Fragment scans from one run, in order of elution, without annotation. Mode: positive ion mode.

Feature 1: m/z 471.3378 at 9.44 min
+++, above 30% of base peak: m/z 471.334
++, 5-30%: m/z 411.312, 469.352, 175.104, 104.986, 469.304, 133.975, 408.321, 434.362, 100.024, 188.074, 367.136, 87.046, 215.257

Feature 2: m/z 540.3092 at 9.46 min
+++, above 30% of base peak: m/z 282.279, 537.571, 537.542, 524.510, 538.514, 270.279, 281.295
++, 5-30%: m/z 540.309, 538.584, 252.271, 240.269, 536.576, 299.308, 271.284

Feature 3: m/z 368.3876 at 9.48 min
+++, above 30% of base peak: m/z 368.390
++, 5-30%: m/z 366.345, 178.117, 256.261, 164.095, 214.207
+, below 5%: m/z 231.107, 147.116, 366.385, 324.342, 298.307

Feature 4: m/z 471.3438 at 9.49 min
+++, above 30% of base peak: m/z 471.339
++, 5-30%: m/z 111.079, 303.289, 93.071, 411.363, 469.548, 469.781, 117.093, 397.153, 400.363, 119.007, 456.367, 188.146, 468.539

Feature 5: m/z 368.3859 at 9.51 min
+++, above 30% of base peak: m/z 368.389
++, 5-30%: m/z 366.351, 118.039, 285.015, 120.093, 366.202, 282.879, 145.023, 172.171, 267.001
+, below 5%: m/z 251.236, 167.061, 284.259, 366.233

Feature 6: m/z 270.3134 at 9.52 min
+++, above 30% of base peak: m/z 270.314
++, 5-30%: m/z 226.119, 101.881

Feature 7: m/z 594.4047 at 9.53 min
+++, above 30% of base peak: m/z 594.406
++, 5-30%: m/z 310.311, 592.526, 591.489, 592.349, 311.325, 313.276, 592.435, 339.299, 591.346, 354.251, 167.087, 294.171, 592.478

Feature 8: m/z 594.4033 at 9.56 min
+++, above 30% of base peak: m/z 594.402, 592.520
++, 5-30%: m/z 577.528, 163.150, 310.324, 591.939, 283.273, 591.517, 591.493, 590.575, 591.562, 327.340, 311.296, 591.324

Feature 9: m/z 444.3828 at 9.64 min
+++, above 30% of base peak: m/z 444.386
++, 5-30%: m/z 399.228, 367.333, 165.088, 286.268, 207.088, 417.365, 427.354, 165.059, 271.921, 364.956, 96.088, 426.364, 442.395

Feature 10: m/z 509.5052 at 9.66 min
+++, above 30% of base peak: m/z 509.508, 254.245, 282.281, 299.304
++, 5-30%: m/z 255.254, 283.283, 300.316, 283.257, 507.343, 107.086, 147.117, 507.491, 227.224, 251.259

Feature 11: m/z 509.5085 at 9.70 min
+++, above 30% of base peak: m/z 282.277, 509.509, 254.251
++, 5-30%: m/z 271.276, 253.272, 310.309, 283.264, 256.262, 281.300, 507.525, 225.222, 254.172, 300.309, 284.294

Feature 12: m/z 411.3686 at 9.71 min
+++, above 30% of base peak: m/z 147.113, 409.375, 191.177, 83.087, 243.170, 201.177, 213.157, 271.222, 135.121, 97.064, 109.100, 409.271
++, 5-30%: m/z 149.132, 242.272

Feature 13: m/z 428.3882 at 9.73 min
+++, above 30% of base peak: m/z 165.091
++, 5-30%: m/z 428.388, 205.123, 163.111, 207.090, 166.095, 191.105, 177.089, 411.371, 164.084, 190.098, 137.093
+, below 5%: m/z 149.096, 99.120

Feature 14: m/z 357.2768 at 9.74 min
+++, above 30% of base peak: m/z 357.274
++, 5-30%: m/z 163.148, 355.244, 221.150, 135.121, 109.098, 175.148, 147.115, 355.278, 247.165, 355.385, 149.135, 219.903, 310.134

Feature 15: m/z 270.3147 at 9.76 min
+++, above 30% of base peak: m/z 268.261, 107.084, 87.053, 238.140, 85.100, 188.103, 190.131, 227.249

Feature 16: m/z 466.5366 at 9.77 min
+++, above 30% of base peak: m/z 466.537
++, 5-30%: m/z 408.256, 428.392, 464.285, 147.117, 133.072, 177.119, 248.197, 347.230, 171.141, 189.162, 214.256, 165.075
+, below 5%: m/z 451.229

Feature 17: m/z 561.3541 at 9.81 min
+++, above 30% of base peak: m/z 559.381
++, 5-30%: m/z 282.275, 515.319, 124.088, 559.519, 310.314, 231.213, 137.104, 418.283, 249.156, 252.267, 281.291, 313.307
+, below 5%: m/z 155.115

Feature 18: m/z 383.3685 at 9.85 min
+++, above 30% of base peak: m/z 383.369
++, 5-30%: m/z 135.115, 109.104, 133.102, 93.071, 338.338, 266.147, 173.124, 95.089, 117.066, 323.191, 147.122, 323.311, 176.154

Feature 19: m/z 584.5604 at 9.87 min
+++, above 30% of base peak: m/z 584.563, 566.553, 298.309, 548.537
++, 5-30%: m/z 280.301, 567.549, 299.312, 549.542, 268.260, 568.558, 524.499, 582.539, 286.269, 281.302

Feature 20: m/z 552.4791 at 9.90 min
+++, above 30% of base peak: m/z 552.480, 166.122
++, 5-30%: m/z 534.526, 252.273, 154.123, 270.283, 83.948, 385.088, 535.524, 550.627, 167.122, 207.113, 269.229, 282.291

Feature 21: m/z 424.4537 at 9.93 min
+++, above 30% of base peak: m/z 424.451
++, 5-30%: m/z 123.119, 200.197, 383.384, 89.061
+, below 5%: m/z 229.200, 405.388, 223.121, 422.254, 422.342, 242.290, 163.149, 422.389, 256.253

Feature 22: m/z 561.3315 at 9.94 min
+++, above 30% of base peak: m/z 561.323, 559.382, 264.268
++, 5-30%: m/z 546.524, 516.326, 282.277, 262.262, 280.263, 515.312, 310.312, 559.514, 309.328, 418.200, 559.328

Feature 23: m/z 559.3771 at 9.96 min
+++, above 30% of base peak: m/z 559.381
++, 5-30%: m/z 264.268, 515.316, 124.087, 361.281, 117.083, 145.084, 556.526, 82.053, 314.268, 516.321, 199.145, 199.165, 226.118

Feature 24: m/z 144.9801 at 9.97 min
+++, above 30% of base peak: m/z 121.966, 144.982, 131.960

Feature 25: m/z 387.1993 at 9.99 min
+++, above 30% of base peak: m/z 387.199
++, 5-30%: m/z 385.270, 341.194, 385.355, 313.243, 174.139, 218.913, 89.058, 341.034, 304.947, 168.074, 339.404
+, below 5%: m/z 189.162

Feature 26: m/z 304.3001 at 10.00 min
+++, above 30% of base peak: m/z 304.301
++, 5-30%: m/z 302.310, 80.050
+, below 5%: m/z 245.181, 113.064, 235.055, 201.101

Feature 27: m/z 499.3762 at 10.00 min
+++, above 30% of base peak: m/z 499.372
++, 5-30%: m/z 104.990, 497.238, 457.344, 399.229, 412.305, 87.044, 491.792, 411.267, 426.402, 397.252, 116.071, 172.857, 439.346

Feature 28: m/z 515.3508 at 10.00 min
+++, above 30% of base peak: m/z 515.353
++, 5-30%: m/z 512.512, 469.323, 256.266, 248.178, 513.610, 130.088, 454.212, 364.002, 458.256, 513.432
+, below 5%: m/z 513.245, 513.354, 124.082

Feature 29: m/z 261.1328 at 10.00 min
+++, above 30% of base peak: m/z 261.132
++, 5-30%: m/z 245.155, 113.079
+, below 5%: m/z 221.101, 162.066, 161.095, 244.097, 243.165

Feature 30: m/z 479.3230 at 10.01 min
+++, above 30% of base peak: m/z 479.322
++, 5-30%: m/z 98.987, 477.307, 98.972, 421.229, 251.086, 267.168, 295.137, 296.771, 133.088, 177.114, 357.222, 432.366, 413.226

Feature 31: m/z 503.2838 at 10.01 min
+++, above 30% of base peak: m/z 503.282
++, 5-30%: m/z 457.275, 501.338, 500.374, 399.237, 501.448, 231.162, 477.804, 347.167, 501.279, 95.085, 437.238
+, below 5%: m/z 80.948, 111.106

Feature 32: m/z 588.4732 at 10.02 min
+++, above 30% of base peak: m/z 588.475, 586.518
++, 5-30%: m/z 586.915, 586.409, 305.249, 585.470, 195.150, 154.123, 283.091, 586.557, 567.550, 585.577, 585.515
+, below 5%: m/z 118.095

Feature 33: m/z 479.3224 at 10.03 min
+++, above 30% of base peak: m/z 479.325
++, 5-30%: m/z 167.076, 98.981, 169.129, 476.375, 89.057, 393.065, 477.282, 124.938, 474.347, 187.084, 459.288, 297.085
+, below 5%: m/z 403.914

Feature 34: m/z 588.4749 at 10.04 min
+++, above 30% of base peak: m/z 588.476
++, 5-30%: m/z 586.523, 586.396
+, below 5%: m/z 586.901, 549.255, 531.381, 571.504, 585.921, 518.156, 585.402, 585.566, 81.030, 436.391, 550.967

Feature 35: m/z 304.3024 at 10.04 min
+++, above 30% of base peak: m/z 304.299
++, 5-30%: m/z 80.049, 302.311
+, below 5%: m/z 91.055, 228.008, 302.722, 284.290, 162.126, 264.090, 263.842, 85.097

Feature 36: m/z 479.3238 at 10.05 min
+++, above 30% of base peak: m/z 479.327
++, 5-30%: m/z 98.985, 370.238, 419.225, 168.071, 228.044, 477.307, 159.117, 361.203, 256.262, 371.102
+, below 5%: m/z 311.136, 477.161, 352.086

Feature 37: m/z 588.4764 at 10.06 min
+++, above 30% of base peak: m/z 588.476
++, 5-30%: m/z 586.413, 586.915, 586.527, 585.442, 283.258, 567.558, 528.407, 206.136, 135.119, 386.334, 586.457, 227.204, 314.265

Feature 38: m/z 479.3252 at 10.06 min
+++, above 30% of base peak: m/z 479.325
++, 5-30%: m/z 98.983, 311.137, 89.058, 409.165, 169.101, 273.219
+, below 5%: m/z 476.491, 123.115, 214.220, 433.233, 477.278, 382.336, 421.238

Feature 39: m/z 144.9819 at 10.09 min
+++, above 30% of base peak: m/z 121.965, 144.981, 131.961
++, 5-30%: m/z 86.094
+, below 5%: m/z 103.953

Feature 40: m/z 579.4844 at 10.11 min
+++, above 30% of base peak: m/z 579.486, 561.478
++, 5-30%: m/z 514.386, 456.409, 577.395, 424.398, 576.385, 513.741, 437.412, 454.321, 122.097, 187.147, 437.388, 198.152

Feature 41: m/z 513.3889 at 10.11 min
+++, above 30% of base peak: m/z 513.389, 511.313
++, 5-30%: m/z 256.265, 391.247, 495.457, 510.429, 255.175, 471.007, 85.099, 283.263, 510.363, 260.957, 369.223, 465.397

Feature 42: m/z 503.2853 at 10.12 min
+++, above 30% of base peak: m/z 503.282
++, 5-30%: m/z 457.270, 501.330, 437.198, 500.438, 501.385, 377.180, 387.206, 479.974
+, below 5%: m/z 460.077, 269.119, 424.990, 458.284, 459.217

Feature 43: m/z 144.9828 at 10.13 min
+++, above 30% of base peak: m/z 121.965, 131.960, 144.981
+, below 5%: m/z 133.972

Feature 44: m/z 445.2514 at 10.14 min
+++, above 30% of base peak: m/z 443.333, 443.292, 399.231, 399.261
++, 5-30%: m/z 187.036, 282.220, 404.974, 427.352, 443.228, 137.134, 147.090, 186.101, 227.020, 311.226

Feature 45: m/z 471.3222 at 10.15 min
+++, above 30% of base peak: m/z 468.371, 468.538, 435.682, 413.378, 300.937, 427.265, 469.318, 196.121, 350.163, 468.469, 406.297, 107.084, 468.423, 360.044

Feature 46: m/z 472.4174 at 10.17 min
+++, above 30% of base peak: m/z 472.416, 355.271, 178.123, 235.142
++, 5-30%: m/z 184.127, 470.380, 451.007, 334.235, 364.181, 84.080, 97.889, 426.286, 175.110, 427.277

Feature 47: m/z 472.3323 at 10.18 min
+++, above 30% of base peak: m/z 472.332
++, 5-30%: m/z 470.321, 278.068, 152.998, 237.018, 400.354, 469.225, 175.082, 456.360, 384.365, 413.391, 454.408, 414.967, 451.164

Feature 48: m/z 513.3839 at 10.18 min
+++, above 30% of base peak: m/z 513.390, 469.306, 147.039
++, 5-30%: m/z 311.176, 257.268, 510.465, 511.286, 467.341, 189.114, 229.220, 428.278, 315.288, 475.446, 212.235

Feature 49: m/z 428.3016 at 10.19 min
+++, above 30% of base peak: m/z 207.093, 171.137, 153.076, 165.092, 381.297, 135.080, 380.992, 386.224, 122.105, 181.083, 363.330, 133.099, 275.196, 423.327

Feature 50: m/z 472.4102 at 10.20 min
+++, above 30% of base peak: m/z 472.415
++, 5-30%: m/z 455.399, 393.327, 157.105, 426.276, 470.241, 119.082, 470.409, 218.933, 283.250, 410.379, 242.286, 413.383, 147.113

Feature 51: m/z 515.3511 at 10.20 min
+++, above 30% of base peak: m/z 513.397, 283.273, 256.286, 513.335, 486.414
++, 5-30%: m/z 495.569, 513.090, 228.236, 512.416, 512.496, 332.245, 303.190, 469.313

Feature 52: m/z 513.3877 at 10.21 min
+++, above 30% of base peak: m/z 513.384, 275.101, 511.405
++, 5-30%: m/z 119.005, 400.408, 428.978, 283.246, 134.086, 344.181, 209.188, 331.184, 426.335, 452.382, 265.262

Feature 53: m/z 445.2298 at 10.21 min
+++, above 30% of base peak: m/z 399.237, 443.332, 207.093, 89.059, 400.244
++, 5-30%: m/z 118.085, 115.072, 407.202, 221.152, 345.277, 225.026, 249.105, 443.137, 100.046

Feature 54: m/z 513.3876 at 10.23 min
+++, above 30% of base peak: m/z 513.389
++, 5-30%: m/z 510.455, 284.269, 511.391, 511.246, 283.267, 89.064, 511.444, 480.383, 283.177, 257.264, 470.300, 511.808, 489.842

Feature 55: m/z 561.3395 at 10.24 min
+++, above 30% of base peak: m/z 559.378
++, 5-30%: m/z 559.519, 515.316, 538.852, 559.129, 357.150, 559.248
+, below 5%: m/z 321.789, 224.174, 101.071, 188.076, 314.306, 414.289, 124.086

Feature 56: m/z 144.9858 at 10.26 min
+++, above 30% of base peak: m/z 121.964
++, 5-30%: m/z 131.962, 144.983
+, below 5%: m/z 132.959

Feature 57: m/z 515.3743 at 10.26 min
+++, above 30% of base peak: m/z 513.387, 311.286, 119.011, 238.013, 512.501, 230.235, 512.470, 513.187, 197.075, 387.395, 511.163
++, 5-30%: m/z 284.273, 513.515, 513.847

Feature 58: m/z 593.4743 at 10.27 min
+++, above 30% of base peak: m/z 593.473
++, 5-30%: m/z 590.495, 591.381, 590.354, 326.314, 310.331, 149.045, 311.317, 447.355, 589.907, 391.269, 576.570, 485.318, 537.435

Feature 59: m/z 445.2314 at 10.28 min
+++, above 30% of base peak: m/z 445.238
++, 5-30%: m/z 443.298, 443.335, 399.238, 341.187, 442.381, 183.063
+, below 5%: m/z 443.675, 286.964, 149.140, 205.103, 167.108, 404.920, 295.183

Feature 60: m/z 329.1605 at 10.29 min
+++, above 30% of base peak: m/z 329.158
++, 5-30%: m/z 122.064, 150.059, 327.208, 231.031, 237.138, 282.279, 311.315, 327.140

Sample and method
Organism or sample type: Homo sapiens
Instrument: maXis
Study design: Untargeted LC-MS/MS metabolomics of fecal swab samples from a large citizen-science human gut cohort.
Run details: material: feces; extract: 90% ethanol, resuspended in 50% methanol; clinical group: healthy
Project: AmericanGut3K dataset
